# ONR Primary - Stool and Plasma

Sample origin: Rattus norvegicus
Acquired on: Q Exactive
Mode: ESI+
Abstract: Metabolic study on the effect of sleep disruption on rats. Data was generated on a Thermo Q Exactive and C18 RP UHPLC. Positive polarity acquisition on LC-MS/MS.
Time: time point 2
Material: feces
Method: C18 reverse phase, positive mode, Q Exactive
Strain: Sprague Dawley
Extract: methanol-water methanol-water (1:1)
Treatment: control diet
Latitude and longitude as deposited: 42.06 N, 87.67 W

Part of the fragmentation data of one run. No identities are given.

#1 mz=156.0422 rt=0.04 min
156.0422 100
113.9640 42
72.9379 27
131.9744 26
74.0972 17
130.0634 14
90.9483 13
102.9479 4
114.9663 4
115.9645 3

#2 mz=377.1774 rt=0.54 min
377.1786 100
293.1490 11
84.0813 10
86.0970 9
341.1710 7
116.0712 7
216.1234 6
72.0815 5
59.0498 5
140.0683 5

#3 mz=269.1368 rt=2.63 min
269.1355 100
251.1792 9
95.0861 7
145.1013 6
195.1174 5
159.1166 5
209.1322 5
81.0706 5
121.1014 4
95.0493 4

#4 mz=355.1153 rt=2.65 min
355.1156 100
86.0969 12
196.1440 11
83.0611 5
70.0659 4
72.0816 4
290.1745 4
129.1023 3

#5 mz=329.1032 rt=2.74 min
329.1031 100
86.0970 23
311.1993 15
311.0941 14
70.0660 11
84.0815 10
283.1705 9
107.0857 8
111.0443 7
146.9338 7

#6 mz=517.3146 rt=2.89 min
517.3177 100
86.0970 12
400.7453 7
117.8652 6
85.1171 6
103.0396 6

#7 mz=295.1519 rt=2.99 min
295.1504 100
277.1442 8
249.1628 8
149.0964 7
136.0764 7
85.0655 7
95.0861 7
277.1966 7
231.1385 6
278.1741 5

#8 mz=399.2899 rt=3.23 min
399.2852 100
381.2802 75
318.2379 63
81.0705 54
148.1121 49
95.0862 38
149.1168 35
86.0973 35
171.1170 35
356.7223 33

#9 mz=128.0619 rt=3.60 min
128.0623 100
82.0658 11
55.0550 7
81.0705 7
109.1014 7
71.0499 6
118.0361 4
112.1122 3
69.0705 3
67.0553 3

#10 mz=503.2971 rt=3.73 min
503.2957 100
485.2899 11
70.0659 10
86.0971 9
84.0816 8
95.0862 8
107.0860 7
333.1801 7
209.1039 6
361.1397 5

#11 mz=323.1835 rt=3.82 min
323.1823 100
154.0869 20
196.0971 19
166.0869 18
208.0969 16
157.1016 13
95.0860 13
126.0915 13
93.0702 12
244.1343 12

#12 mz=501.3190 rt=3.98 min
501.3254 100
107.0859 5
95.0861 4
93.0704 4
327.3828 3
190.8526 3
137.0965 3
140.0677 3
117.9819 3
438.3048 3

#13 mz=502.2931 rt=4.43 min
502.2959 100
109.1010 6
133.1010 5
315.1664 4
121.1009 3
95.0856 3
149.0962 3
159.1168 3
350.0344 3
183.1009 2

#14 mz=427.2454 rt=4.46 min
427.2420 100
81.0705 11
107.0859 11
95.0861 11
109.1014 9
96.0447 9
409.2284 8
147.1162 7
133.1006 7
145.1003 7

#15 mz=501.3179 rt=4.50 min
501.3239 100
84.0814 10
121.1013 8
159.1170 5
107.0858 5
478.2290 5
133.1009 4
95.0866 4
105.0701 4
97.0653 4

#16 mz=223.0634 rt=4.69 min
223.0635 100
93.0704 13
107.0859 13
162.0910 12
207.0327 12
95.0860 12
91.0582 11
121.1014 11
109.1017 10
56.9655 9

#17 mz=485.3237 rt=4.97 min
485.3251 100
467.2743 9
119.0859 8
81.0703 8
95.0862 7
109.1020 7
145.1003 7
121.1012 7
107.0859 7
169.1014 6

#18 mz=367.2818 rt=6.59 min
367.2825 100
158.1517 8
227.1792 7
107.0860 7
256.8733 7

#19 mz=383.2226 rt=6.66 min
383.2215 100
365.3223 12
95.0859 12
109.1016 11
107.0856 10
147.1167 9
255.2099 9
161.1330 8
123.1171 8
81.0709 7

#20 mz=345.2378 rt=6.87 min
345.2381 100
76.0401 11
227.0242 7
52.9714 6

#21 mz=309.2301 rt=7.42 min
309.2310 100
95.0861 27
277.2176 25
121.1014 16
107.0856 13
147.1172 12

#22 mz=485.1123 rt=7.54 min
485.1127 100
308.7726 2
334.1135 2
182.0544 2
307.8183 2

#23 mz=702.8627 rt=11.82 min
226.9515 100
158.9643 66
90.9773 46
362.9261 13
294.9376 4
536.7903 3
95.1164 2
101.8654 2

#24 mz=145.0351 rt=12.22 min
122.0195 100
84.9603 13
121.9664 13
97.0081 8
145.0353 5
102.9707 4
120.9810 2
62.9298 2
104.0089 2
140.0296 2

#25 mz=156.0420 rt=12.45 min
156.0421 100
113.9640 99
131.9744 60
72.9378 59
90.9482 24
74.0971 16
115.9644 9
130.0630 9
114.9656 8
108.9587 6
